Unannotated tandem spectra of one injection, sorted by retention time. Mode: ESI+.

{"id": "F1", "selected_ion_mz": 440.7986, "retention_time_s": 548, "mz": [114.089, 140.106, 142.085, 154.085, 162.093, 168.102, 169.107, 213.162, 227.177, 244.133, 255.168, 267.169, 281.186, 303.119, 303.172, 326.243, 374.245, 380.254, 388.262, 437.193, 438.196, 439.197], "intensity": [13, 17, 27, 7, 3, 28, 4, 4, 4, 5, 3, 4, 7, 5, 4, 4, 3, 5, 4, 100, 34, 9]}

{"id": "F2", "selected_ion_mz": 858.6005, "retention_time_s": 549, "mz": [102.066, 114.090, 129.089, 131.085, 133.084, 142.086, 177.115, 196.131, 211.145, 213.160, 326.243, 327.246, 340.254, 437.191, 438.198, 438.313, 439.326, 440.332, 552.412, 553.416, 554.415, 713.499], "intensity": [4, 6, 4, 6, 9, 21, 5, 14, 4, 19, 100, 19, 4, 32, 10, 6, 57, 18, 55, 16, 5, 5]}

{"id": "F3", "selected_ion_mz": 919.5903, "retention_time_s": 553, "mz": [129.089, 133.086, 140.109, 142.086, 147.100, 168.104, 192.941, 239.133, 244.134, 267.170, 275.175, 276.896, 281.186, 326.247, 440.337, 493.337, 494.340, 552.417, 689.919, 834.557, 835.543, 919.600], "intensity": [5, 5, 3, 7, 3, 5, 3, 3, 4, 4, 3, 3, 12, 4, 3, 8, 3, 5, 3, 4, 4, 100]}

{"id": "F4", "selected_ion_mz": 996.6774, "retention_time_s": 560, "mz": [107.966, 140.105, 168.102, 196.134, 229.116, 239.177, 267.171, 281.186, 282.189, 338.208, 366.240, 380.255, 381.257, 479.322, 480.325, 493.338, 494.338, 564.371, 592.405, 593.410, 705.491, 706.496], "intensity": [4, 9, 41, 21, 4, 5, 21, 68, 9, 8, 8, 81, 20, 46, 14, 100, 31, 5, 36, 12, 24, 8]}

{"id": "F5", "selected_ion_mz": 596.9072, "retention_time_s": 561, "mz": [103.073, 114.090, 124.079, 133.085, 142.085, 154.085, 168.103, 177.111, 196.133, 213.160, 215.138, 232.149, 241.155, 255.170, 281.149, 281.187, 288.691, 340.260, 369.235, 592.350, 593.355, 594.353], "intensity": [18, 60, 15, 36, 100, 18, 23, 15, 14, 23, 16, 23, 35, 21, 15, 15, 27, 23, 23, 16, 35, 16]}

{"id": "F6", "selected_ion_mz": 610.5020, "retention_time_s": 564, "mz": [109.074, 114.090, 122.059, 124.078, 131.087, 133.085, 138.053, 142.085, 147.101, 154.085, 155.088, 177.112, 185.165, 196.133, 213.159, 269.185, 326.244, 327.247, 328.248, 439.328, 440.331, 610.503], "intensity": [13, 41, 21, 11, 13, 47, 29, 51, 11, 100, 27, 15, 16, 21, 23, 16, 86, 32, 14, 20, 14, 45]}

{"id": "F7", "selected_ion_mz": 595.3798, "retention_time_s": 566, "mz": [103.073, 109.074, 114.090, 124.080, 133.084, 138.095, 142.084, 146.092, 147.100, 153.101, 177.112, 213.158, 241.154, 281.186, 326.245, 340.221, 354.240, 453.305, 475.307, 524.841, 592.349, 595.384], "intensity": [25, 29, 16, 23, 100, 26, 33, 23, 26, 23, 38, 23, 100, 18, 32, 24, 67, 19, 24, 43, 34, 23]}

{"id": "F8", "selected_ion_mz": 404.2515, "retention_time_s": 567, "mz": [107.965, 114.088, 120.077, 123.045, 134.093, 139.085, 140.072, 140.105, 142.086, 143.088, 157.083, 160.035, 168.105, 194.079, 259.141, 263.171, 276.144, 288.168, 288.224, 291.168, 307.162, 404.253], "intensity": [18, 46, 18, 18, 33, 14, 21, 42, 30, 13, 17, 18, 18, 29, 46, 26, 40, 35, 19, 25, 18, 100]}

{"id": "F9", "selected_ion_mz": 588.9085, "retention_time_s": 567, "mz": [102.065, 103.073, 109.074, 114.090, 124.079, 131.089, 133.085, 138.096, 142.085, 153.100, 168.106, 177.112, 276.709, 281.187, 326.243, 327.246, 349.222, 351.238, 357.250, 413.794, 439.329, 552.413], "intensity": [31, 21, 23, 22, 25, 22, 96, 28, 70, 26, 25, 57, 24, 22, 100, 20, 18, 29, 28, 34, 42, 19]}

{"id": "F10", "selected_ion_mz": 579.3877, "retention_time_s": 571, "mz": [109.073, 114.090, 116.081, 131.087, 133.084, 134.094, 142.085, 146.092, 147.101, 153.099, 154.085, 162.092, 175.115, 177.112, 191.127, 197.126, 255.170, 269.186, 275.175, 388.260, 501.342, 502.342], "intensity": [16, 21, 10, 13, 57, 11, 100, 9, 10, 8, 96, 7, 7, 23, 10, 7, 15, 45, 18, 31, 38, 9]}

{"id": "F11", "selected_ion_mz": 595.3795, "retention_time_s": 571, "mz": [101.058, 109.073, 117.089, 124.079, 129.088, 131.087, 133.084, 142.085, 147.100, 153.100, 154.086, 168.106, 175.114, 177.113, 191.127, 213.160, 241.154, 281.187, 326.207, 326.244, 340.221, 524.841], "intensity": [21, 20, 21, 21, 20, 47, 100, 75, 24, 19, 20, 29, 25, 28, 32, 20, 78, 27, 22, 30, 43, 25]}

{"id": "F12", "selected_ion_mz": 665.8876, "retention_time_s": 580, "mz": [114.091, 133.085, 140.105, 142.085, 147.100, 151.084, 168.104, 175.115, 177.112, 211.139, 221.138, 239.140, 326.245, 338.208, 355.151, 357.143, 654.898, 655.406, 662.882, 663.385, 663.884, 665.891], "intensity": [3, 8, 5, 7, 5, 3, 5, 3, 5, 3, 3, 8, 14, 7, 4, 3, 5, 3, 11, 12, 4, 100]}

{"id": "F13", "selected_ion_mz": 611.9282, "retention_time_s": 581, "mz": [114.090, 142.085, 154.085, 213.160, 227.175, 269.185, 283.201, 320.687, 326.243, 327.246, 340.259, 377.230, 377.733, 388.259, 433.771, 434.273, 439.327, 514.315, 514.815, 552.410, 570.856, 571.357], "intensity": [19, 87, 100, 11, 16, 20, 51, 13, 95, 20, 20, 17, 11, 13, 28, 11, 31, 27, 14, 18, 16, 11]}

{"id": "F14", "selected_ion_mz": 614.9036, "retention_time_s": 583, "mz": [114.090, 142.085, 154.085, 196.133, 213.160, 227.175, 283.201, 284.205, 320.689, 326.243, 327.246, 377.229, 388.259, 413.794, 433.772, 439.328, 514.314, 514.817, 552.411, 570.855, 571.359, 614.906], "intensity": [21, 63, 91, 9, 13, 17, 58, 12, 16, 100, 18, 15, 11, 10, 26, 26, 21, 15, 17, 13, 10, 13]}

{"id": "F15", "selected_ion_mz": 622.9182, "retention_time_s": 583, "mz": [103.075, 109.074, 114.090, 116.081, 133.084, 138.054, 142.086, 143.104, 146.094, 147.099, 177.112, 184.120, 185.165, 191.125, 213.158, 241.155, 267.171, 281.188, 326.244, 327.247, 340.256, 439.326], "intensity": [12, 9, 8, 8, 33, 10, 22, 8, 9, 21, 21, 8, 9, 14, 17, 7, 11, 15, 100, 11, 13, 10]}

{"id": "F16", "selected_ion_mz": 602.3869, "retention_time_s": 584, "mz": [102.065, 114.089, 133.084, 142.085, 151.085, 154.085, 196.132, 213.159, 218.152, 232.149, 241.154, 251.175, 255.170, 288.692, 289.193, 369.234, 369.735, 422.780, 425.776, 426.277, 503.323, 503.824], "intensity": [8, 18, 14, 28, 8, 9, 19, 12, 19, 66, 16, 11, 7, 100, 39, 47, 23, 13, 24, 13, 8, 10]}

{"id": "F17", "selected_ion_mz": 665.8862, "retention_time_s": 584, "mz": [114.090, 133.084, 140.106, 142.085, 154.085, 168.102, 213.158, 225.123, 239.139, 296.195, 310.212, 326.243, 338.206, 425.310, 451.290, 613.351, 616.356, 616.857, 662.882, 663.383, 663.887, 665.890], "intensity": [7, 5, 12, 6, 4, 16, 5, 3, 15, 3, 6, 11, 8, 3, 2, 2, 7, 5, 11, 8, 7, 100]}

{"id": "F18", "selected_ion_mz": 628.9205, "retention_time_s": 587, "mz": [109.073, 114.090, 131.087, 133.085, 134.094, 142.085, 147.100, 154.085, 155.088, 196.132, 233.165, 241.155, 261.159, 269.184, 326.242, 340.256, 374.244, 381.251, 388.259, 437.795, 487.326, 501.344], "intensity": [10, 20, 18, 33, 22, 60, 16, 100, 11, 17, 15, 12, 15, 70, 13, 15, 60, 12, 15, 11, 20, 11]}

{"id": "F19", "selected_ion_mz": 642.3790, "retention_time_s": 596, "mz": [114.090, 116.080, 133.085, 140.109, 142.086, 148.113, 168.103, 213.160, 225.123, 227.177, 239.138, 255.169, 310.213, 324.193, 326.245, 327.246, 338.208, 407.286, 413.791, 574.390, 596.377, 608.379], "intensity": [77, 20, 82, 21, 42, 19, 47, 24, 20, 19, 63, 28, 22, 20, 100, 36, 23, 22, 23, 25, 41, 27]}

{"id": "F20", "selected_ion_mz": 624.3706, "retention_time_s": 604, "mz": [142.085, 241.155, 242.156, 326.244, 354.240, 355.243, 436.765, 493.309, 493.809, 494.308, 542.840, 543.341, 571.829, 574.839, 613.382, 613.880, 614.378, 621.362, 621.865, 622.364, 622.859, 624.371], "intensity": [7, 30, 4, 4, 20, 5, 3, 13, 8, 4, 11, 6, 3, 4, 20, 14, 3, 43, 23, 14, 4, 100]}

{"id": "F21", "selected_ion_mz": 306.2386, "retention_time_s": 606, "mz": [98.981, 105.033, 105.070, 128.102, 137.960, 151.068, 151.094, 154.066, 169.090, 169.122, 175.116, 190.079, 195.117, 196.202, 206.970, 212.236, 213.245, 254.152, 254.860, 259.189, 304.299, 306.240], "intensity": [7, 7, 12, 8, 12, 7, 10, 9, 7, 6, 9, 9, 9, 8, 9, 63, 13, 7, 7, 11, 78, 100]}

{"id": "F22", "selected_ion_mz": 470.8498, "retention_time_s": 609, "mz": [98.094, 114.091, 133.085, 142.086, 185.081, 233.176, 239.174, 289.717, 290.218, 326.276, 352.261, 369.254, 370.260, 370.760, 371.262, 388.258, 426.802, 427.304, 427.805, 428.303, 433.964, 470.850], "intensity": [8, 17, 6, 13, 5, 55, 5, 100, 32, 8, 8, 6, 72, 29, 14, 5, 55, 32, 11, 4, 4, 15]}

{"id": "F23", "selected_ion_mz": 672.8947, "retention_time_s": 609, "mz": [114.090, 140.105, 142.085, 154.085, 168.102, 196.133, 237.123, 239.139, 255.133, 308.198, 310.212, 326.242, 336.190, 338.206, 339.210, 451.290, 623.367, 623.868, 669.888, 670.388, 670.892, 672.897], "intensity": [10, 18, 23, 12, 44, 4, 7, 40, 5, 5, 13, 15, 5, 25, 4, 5, 7, 6, 11, 8, 4, 100]}

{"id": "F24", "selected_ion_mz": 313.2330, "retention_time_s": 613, "mz": [95.083, 98.104, 105.084, 109.100, 113.963, 128.105, 129.094, 129.860, 130.979, 134.975, 157.087, 163.146, 165.069, 181.869, 222.230, 239.239, 257.250, 278.212, 296.294, 297.301, 311.196, 313.234], "intensity": [4, 4, 4, 4, 3, 7, 4, 3, 3, 4, 3, 4, 3, 3, 4, 5, 3, 4, 19, 11, 3, 100]}

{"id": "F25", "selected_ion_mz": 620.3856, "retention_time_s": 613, "mz": [107.965, 114.090, 129.092, 133.084, 142.085, 152.068, 154.087, 177.109, 190.088, 196.133, 220.166, 241.155, 267.173, 281.187, 286.179, 326.242, 354.237, 355.235, 371.160, 378.741, 538.849, 617.469], "intensity": [20, 30, 17, 100, 97, 17, 20, 23, 27, 22, 29, 64, 22, 31, 25, 17, 36, 20, 25, 18, 18, 21]}

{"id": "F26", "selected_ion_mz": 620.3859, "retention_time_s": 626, "mz": [199.180, 227.176, 241.155, 261.159, 340.259, 354.237, 374.241, 375.248, 459.333, 487.327, 488.329, 489.326, 500.315, 538.854, 549.846, 572.418, 573.419, 600.410, 601.414, 602.417, 609.899, 620.387], "intensity": [9, 21, 57, 24, 17, 41, 41, 15, 12, 40, 13, 10, 9, 10, 9, 18, 9, 100, 38, 13, 10, 14]}

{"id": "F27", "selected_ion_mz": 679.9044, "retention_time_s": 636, "mz": [140.106, 168.102, 211.143, 239.139, 240.142, 310.214, 311.212, 326.243, 338.207, 339.210, 451.289, 627.359, 630.372, 630.873, 668.915, 669.415, 669.917, 670.415, 676.898, 677.398, 677.900, 679.906], "intensity": [2, 7, 1, 8, 1, 3, 1, 1, 7, 1, 3, 1, 2, 1, 2, 2, 1, 1, 13, 9, 4, 100]}

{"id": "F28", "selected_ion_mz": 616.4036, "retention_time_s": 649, "mz": [114.090, 142.086, 152.071, 168.101, 169.096, 197.129, 213.161, 215.139, 227.174, 241.155, 242.157, 255.170, 256.172, 286.175, 296.197, 312.224, 326.243, 354.240, 368.252, 385.178, 541.451, 559.469], "intensity": [33, 52, 16, 21, 22, 21, 30, 16, 23, 57, 30, 100, 18, 34, 17, 16, 17, 31, 26, 18, 18, 16]}

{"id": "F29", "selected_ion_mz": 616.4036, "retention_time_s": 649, "mz": [114.091, 134.095, 142.085, 143.086, 169.097, 183.113, 211.144, 213.160, 215.136, 229.155, 241.154, 255.169, 286.174, 296.196, 300.191, 320.217, 325.222, 326.246, 354.238, 368.254, 371.229, 538.852], "intensity": [18, 17, 39, 15, 39, 14, 15, 20, 18, 22, 87, 100, 28, 27, 27, 19, 14, 14, 31, 32, 25, 16]}

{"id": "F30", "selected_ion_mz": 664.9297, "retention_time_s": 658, "mz": [140.105, 168.102, 169.103, 182.116, 211.144, 239.139, 240.142, 253.153, 308.254, 310.212, 311.215, 324.225, 338.208, 339.210, 352.223, 353.223, 451.289, 465.302, 657.925, 658.422, 658.924, 664.934], "intensity": [22, 68, 9, 10, 7, 93, 15, 23, 16, 43, 7, 12, 100, 17, 32, 7, 35, 9, 15, 8, 7, 36]}

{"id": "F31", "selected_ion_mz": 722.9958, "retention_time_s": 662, "mz": [114.089, 142.085, 185.165, 190.085, 213.160, 227.175, 269.185, 303.168, 326.243, 327.247, 388.260, 439.329, 440.331, 501.346, 588.913, 589.410, 589.914, 723.000], "intensity": [8, 25, 4, 3, 10, 6, 4, 4, 100, 22, 6, 14, 4, 4, 5, 4, 4, 3]}

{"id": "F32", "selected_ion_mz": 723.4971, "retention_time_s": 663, "mz": [114.090, 142.085, 143.088, 154.084, 162.091, 185.165, 186.168, 190.086, 196.133, 213.159, 227.175, 303.169, 326.243, 327.246, 328.249, 388.260, 439.327, 440.327, 501.343], "intensity": [32, 75, 7, 4, 6, 16, 3, 10, 8, 22, 9, 10, 100, 23, 3, 14, 14, 6, 4]}

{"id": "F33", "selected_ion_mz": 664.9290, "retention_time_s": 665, "mz": [140.106, 142.085, 168.102, 182.118, 229.154, 239.139, 240.142, 253.153, 300.191, 310.212, 311.217, 324.226, 338.207, 339.211, 352.223, 371.227, 451.288, 452.294, 466.305, 470.299, 564.371, 664.932], "intensity": [32, 6, 77, 12, 6, 98, 17, 19, 8, 39, 8, 8, 100, 25, 24, 7, 34, 16, 9, 6, 6, 51]}

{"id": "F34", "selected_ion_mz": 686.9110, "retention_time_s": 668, "mz": [140.105, 142.083, 168.101, 226.954, 239.140, 253.154, 310.212, 338.207, 339.211, 352.221, 385.176, 547.472, 548.476, 630.373, 675.923, 676.420, 683.431, 683.905, 684.405, 684.908, 685.407, 686.913], "intensity": [1, 2, 4, 1, 4, 2, 1, 4, 2, 2, 2, 6, 1, 1, 3, 4, 1, 7, 9, 3, 2, 100]}

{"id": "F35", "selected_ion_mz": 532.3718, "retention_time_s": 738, "mz": [142.085, 150.087, 160.061, 161.045, 175.084, 176.068, 176.088, 194.079, 195.084, 259.141, 260.144, 276.144, 291.167, 292.168, 385.246, 391.292, 392.293, 416.287, 417.286, 435.281, 436.285, 532.372], "intensity": [1, 2, 3, 3, 8, 10, 1, 21, 1, 29, 5, 7, 34, 4, 1, 10, 3, 14, 4, 4, 2, 100]}

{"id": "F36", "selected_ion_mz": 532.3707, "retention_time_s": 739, "mz": [160.061, 161.044, 162.052, 175.085, 176.067, 194.078, 195.082, 259.142, 260.145, 276.144, 277.148, 291.167, 292.170, 385.244, 386.249, 391.293, 392.296, 416.288, 417.290, 435.282, 500.340, 532.371], "intensity": [1, 2, 2, 7, 10, 16, 2, 27, 5, 5, 1, 29, 5, 2, 1, 6, 1, 13, 3, 4, 2, 100]}

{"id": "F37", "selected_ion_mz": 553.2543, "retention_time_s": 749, "mz": [119.084, 120.087, 121.092, 129.053, 133.064, 135.079, 136.082, 263.126, 264.130, 398.203, 419.179, 532.276, 533.280, 553.255], "intensity": [48, 22, 2, 2, 4, 2, 2, 4, 3, 2, 4, 2, 2, 100]}

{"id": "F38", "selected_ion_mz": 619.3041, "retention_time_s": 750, "mz": [119.015, 119.084, 120.088, 122.062, 129.054, 129.985, 134.092, 135.082, 145.067, 158.964, 161.080, 199.111, 226.951, 262.120, 462.246, 553.254, 554.254, 598.327, 599.333, 601.294, 602.298, 619.306], "intensity": [1, 27, 7, 1, 2, 2, 1, 1, 1, 2, 1, 1, 3, 1, 1, 3, 1, 1, 1, 3, 3, 100]}

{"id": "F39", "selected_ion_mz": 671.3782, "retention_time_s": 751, "mz": [98.069, 112.085, 119.084, 133.064, 141.112, 142.114, 263.127, 267.123, 323.184, 531.275, 532.277, 601.326], "intensity": [4, 24, 18, 3, 100, 8, 3, 3, 4, 13, 5, 3]}

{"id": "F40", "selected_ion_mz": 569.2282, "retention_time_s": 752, "mz": [105.065, 107.965, 129.986, 147.079, 158.966, 177.110, 180.092, 226.953, 235.116, 235.143, 236.987, 283.262, 294.940, 297.083, 313.271, 353.269, 355.199, 371.230, 372.228, 413.325, 477.172, 569.229], "intensity": [20, 26, 33, 19, 25, 27, 16, 48, 18, 18, 20, 17, 15, 16, 39, 18, 18, 18, 32, 19, 25, 100]}

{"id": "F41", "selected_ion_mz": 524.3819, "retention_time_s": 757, "mz": [109.101, 123.115, 239.236, 240.129, 240.240, 241.021, 241.125, 313.274, 314.278, 327.202, 357.745, 358.243, 359.244, 359.747, 360.243, 360.744, 387.203, 405.214, 461.239, 479.251, 481.247, 524.379], "intensity": [8, 11, 43, 25, 16, 9, 10, 36, 16, 11, 10, 9, 100, 46, 47, 23, 10, 19, 10, 22, 14, 8]}

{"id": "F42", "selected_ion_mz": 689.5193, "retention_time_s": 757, "mz": [239.236, 313.273, 331.284, 353.266, 354.269, 355.272, 356.275, 359.244, 359.746, 360.243, 360.744, 361.243, 479.251, 524.382, 524.885, 525.382], "intensity": [7, 9, 3, 67, 100, 57, 7, 25, 12, 13, 5, 3, 4, 8, 5, 5]}

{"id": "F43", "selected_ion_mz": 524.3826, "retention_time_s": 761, "mz": [107.967, 122.059, 129.987, 133.084, 141.114, 154.085, 158.962, 168.100, 196.116, 226.951, 239.238, 243.943, 283.202, 284.207, 306.894, 326.242, 327.204, 353.269, 359.242, 359.748, 360.239, 477.177], "intensity": [19, 16, 31, 51, 18, 100, 14, 12, 14, 23, 18, 12, 31, 13, 15, 17, 20, 25, 11, 21, 18, 13]}

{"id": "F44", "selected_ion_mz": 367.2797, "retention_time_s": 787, "mz": [95.085, 96.919, 101.059, 120.081, 132.100, 135.965, 139.003, 149.131, 151.097, 156.097, 156.989, 158.969, 162.051, 163.074, 184.888, 202.040, 209.148, 235.981, 246.870, 263.233, 343.773, 367.281], "intensity": [19, 23, 15, 21, 100, 15, 15, 21, 28, 23, 19, 16, 19, 19, 26, 14, 20, 18, 23, 14, 15, 52]}

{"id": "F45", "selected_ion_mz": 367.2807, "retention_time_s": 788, "mz": [95.085, 109.099, 113.093, 118.083, 123.113, 128.955, 129.058, 129.984, 132.102, 133.103, 136.074, 151.094, 184.129, 184.891, 243.937, 255.081, 265.148, 266.994, 324.325, 355.065, 365.132, 367.282], "intensity": [29, 24, 16, 18, 20, 18, 16, 17, 96, 18, 14, 23, 15, 59, 15, 20, 16, 14, 16, 17, 20, 100]}

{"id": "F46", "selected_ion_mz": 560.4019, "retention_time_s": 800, "mz": [107.965, 133.084, 141.112, 161.046, 175.084, 176.068, 177.071, 194.079, 195.081, 259.143, 260.144, 276.143, 291.167, 292.171, 413.276, 419.324, 420.330, 444.318, 445.320, 463.313, 528.373, 560.403], "intensity": [1, 1, 1, 2, 4, 9, 2, 14, 1, 20, 3, 5, 26, 5, 2, 6, 1, 14, 2, 3, 1, 100]}

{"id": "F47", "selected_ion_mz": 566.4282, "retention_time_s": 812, "mz": [133.086, 157.123, 158.963, 159.970, 177.113, 226.951, 227.956, 254.141, 294.941, 362.925, 363.927, 371.229, 388.774, 430.915], "intensity": [3, 5, 15, 3, 3, 100, 6, 3, 7, 14, 4, 9, 3, 14]}

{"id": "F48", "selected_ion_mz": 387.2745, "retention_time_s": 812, "mz": [105.070, 112.894, 129.987, 149.022, 174.940, 184.888, 185.888, 198.148, 241.020, 250.914, 252.876, 254.879, 255.076, 267.268, 275.885, 350.376, 352.366, 368.388, 369.392, 370.397, 385.291, 387.273], "intensity": [9, 10, 15, 10, 12, 31, 14, 11, 19, 9, 14, 11, 9, 12, 11, 12, 14, 100, 44, 12, 34, 26]}

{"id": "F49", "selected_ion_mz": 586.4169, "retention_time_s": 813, "mz": [131.070, 133.085, 158.963, 188.099, 226.953, 236.984, 242.925, 243.942, 244.980, 249.921, 265.960, 271.892, 292.932, 299.233, 317.900, 363.177, 371.236, 378.905, 382.210, 383.210, 481.825, 586.425], "intensity": [13, 15, 97, 14, 100, 16, 19, 27, 13, 27, 22, 13, 15, 14, 18, 13, 17, 14, 15, 29, 13, 14]}

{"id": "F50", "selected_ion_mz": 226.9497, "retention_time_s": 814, "mz": [95.083, 96.937, 97.942, 99.968, 109.969, 113.940, 114.948, 116.970, 124.940, 125.953, 126.969, 129.068, 137.962, 141.931, 152.955, 155.971, 156.082, 156.974, 159.946, 165.057, 182.098, 224.130], "intensity": [28, 78, 25, 17, 28, 59, 55, 20, 15, 18, 24, 15, 100, 29, 14, 21, 15, 19, 20, 15, 16, 14]}

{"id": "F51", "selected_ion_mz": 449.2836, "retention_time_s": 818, "mz": [103.072, 125.127, 140.068, 184.206, 187.977, 199.122, 239.147, 244.081, 312.295, 322.239, 330.251, 380.136, 381.298, 381.454, 382.297, 383.303, 384.307, 401.349, 403.282, 409.286, 433.364, 447.372], "intensity": [6, 4, 4, 4, 7, 4, 12, 4, 5, 4, 3, 5, 100, 3, 19, 9, 4, 4, 7, 4, 3, 5]}

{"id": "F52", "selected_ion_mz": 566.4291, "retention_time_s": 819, "mz": [109.100, 137.132, 254.145, 255.147, 267.169, 267.269, 341.302, 342.309, 371.235, 386.280, 387.275, 387.777, 388.275, 388.775, 389.274, 415.236, 416.236, 433.245, 435.239, 468.848, 489.276, 507.283], "intensity": [13, 7, 17, 11, 8, 37, 34, 7, 8, 7, 100, 30, 53, 20, 18, 13, 7, 20, 8, 12, 7, 28]}

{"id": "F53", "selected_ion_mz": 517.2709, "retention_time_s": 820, "mz": [142.085, 144.081, 157.082, 158.966, 212.194, 226.189, 282.229, 283.235, 337.288, 337.754, 338.772, 339.272, 341.302, 381.296, 382.291, 391.291, 419.313, 419.816, 420.317, 450.371, 476.358, 513.358], "intensity": [24, 20, 52, 52, 25, 35, 37, 20, 28, 20, 60, 44, 20, 100, 18, 18, 49, 32, 19, 21, 20, 16]}

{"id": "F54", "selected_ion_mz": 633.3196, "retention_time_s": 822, "mz": [119.084, 120.087, 121.092, 133.063, 177.092, 226.951, 580.313, 581.314, 612.343, 613.340, 633.321], "intensity": [73, 20, 2, 3, 2, 5, 2, 2, 4, 3, 100]}

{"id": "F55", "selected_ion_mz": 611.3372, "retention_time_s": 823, "mz": [95.083, 99.114, 109.100, 119.084, 120.086, 133.064, 135.080, 177.111, 183.174, 184.886, 249.160, 270.983, 279.230, 283.261, 284.265, 329.233, 341.306, 415.257, 463.301, 463.371, 544.201, 609.344], "intensity": [17, 8, 9, 100, 12, 16, 13, 9, 41, 9, 13, 8, 9, 44, 9, 30, 10, 8, 12, 8, 9, 22]}

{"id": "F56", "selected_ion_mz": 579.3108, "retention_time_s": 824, "mz": [107.963, 117.055, 128.952, 133.085, 154.085, 158.965, 161.083, 170.143, 184.897, 205.106, 226.952, 242.923, 249.915, 282.278, 287.891, 306.897, 430.884, 575.322, 575.412, 576.327, 577.330, 577.427], "intensity": [19, 23, 17, 35, 24, 57, 17, 19, 18, 40, 100, 44, 22, 17, 18, 56, 19, 19, 22, 36, 40, 38]}

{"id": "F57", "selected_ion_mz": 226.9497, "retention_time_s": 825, "mz": [96.935, 97.937, 98.937, 111.937, 111.967, 114.945, 115.951, 117.957, 118.062, 125.950, 126.966, 127.972, 137.964, 138.968, 141.111, 141.935, 144.076, 156.972, 159.943, 165.971, 172.088, 182.956], "intensity": [78, 55, 22, 25, 19, 44, 23, 33, 32, 35, 24, 45, 100, 32, 20, 40, 16, 16, 26, 23, 20, 23]}

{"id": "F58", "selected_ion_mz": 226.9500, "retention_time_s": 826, "mz": [96.935, 97.074, 98.959, 112.943, 113.941, 114.946, 115.955, 116.970, 118.063, 119.973, 121.052, 121.065, 121.978, 126.966, 127.973, 130.061, 132.959, 137.962, 138.965, 141.935, 155.973, 177.959], "intensity": [61, 20, 81, 19, 25, 68, 24, 24, 30, 22, 21, 20, 29, 34, 20, 28, 50, 100, 28, 19, 19, 24]}

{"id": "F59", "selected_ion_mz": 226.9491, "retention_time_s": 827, "mz": [96.936, 99.960, 100.954, 109.968, 113.941, 116.087, 116.969, 118.062, 121.970, 125.948, 126.966, 127.974, 137.963, 138.969, 142.953, 144.079, 155.972, 156.980, 159.946, 165.052, 166.054, 166.967], "intensity": [100, 14, 13, 15, 22, 15, 24, 19, 12, 37, 25, 49, 39, 25, 12, 23, 13, 18, 41, 21, 18, 14]}

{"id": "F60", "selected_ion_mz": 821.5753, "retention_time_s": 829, "mz": [98.069, 111.042, 112.085, 119.084, 120.088, 133.063, 141.112, 142.113, 226.951, 679.459, 681.472, 682.479, 722.499, 723.501], "intensity": [6, 4, 32, 57, 5, 5, 100, 4, 9, 4, 17, 5, 13, 8]}

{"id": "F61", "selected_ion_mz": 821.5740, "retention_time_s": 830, "mz": [98.069, 112.085, 119.084, 120.087, 133.063, 141.112, 142.115, 226.951, 681.471, 682.471, 722.499, 723.502], "intensity": [6, 33, 52, 4, 3, 100, 6, 4, 12, 6, 11, 7]}

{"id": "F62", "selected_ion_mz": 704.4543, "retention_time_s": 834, "mz": [111.043, 119.084, 120.088, 121.091, 129.054, 136.082, 158.963, 226.951, 362.926, 419.182, 563.502, 569.382, 682.477, 683.475, 704.457], "intensity": [1, 40, 16, 2, 1, 1, 2, 12, 3, 2, 1, 1, 1, 4, 100]}

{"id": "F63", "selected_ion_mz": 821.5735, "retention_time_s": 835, "mz": [98.070, 112.085, 119.084, 120.088, 141.112, 142.115, 146.095, 679.457, 681.471, 682.474, 722.498, 723.501], "intensity": [5, 32, 52, 4, 100, 6, 4, 3, 16, 7, 17, 7]}

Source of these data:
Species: Xenorhabdus
Instrument: impact
Preparation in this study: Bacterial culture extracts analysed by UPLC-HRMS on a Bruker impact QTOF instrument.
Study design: UPLC-HRMS screen of 30 entomopathogenic bacterial strains of the genera Xenorhabdus and Photorhabdus. Culture extracts of each strain were measured alongside blanks and medium controls to compare their metabolite profiles.
Study: Xenorhabdus Photorhabdus GoetheUni
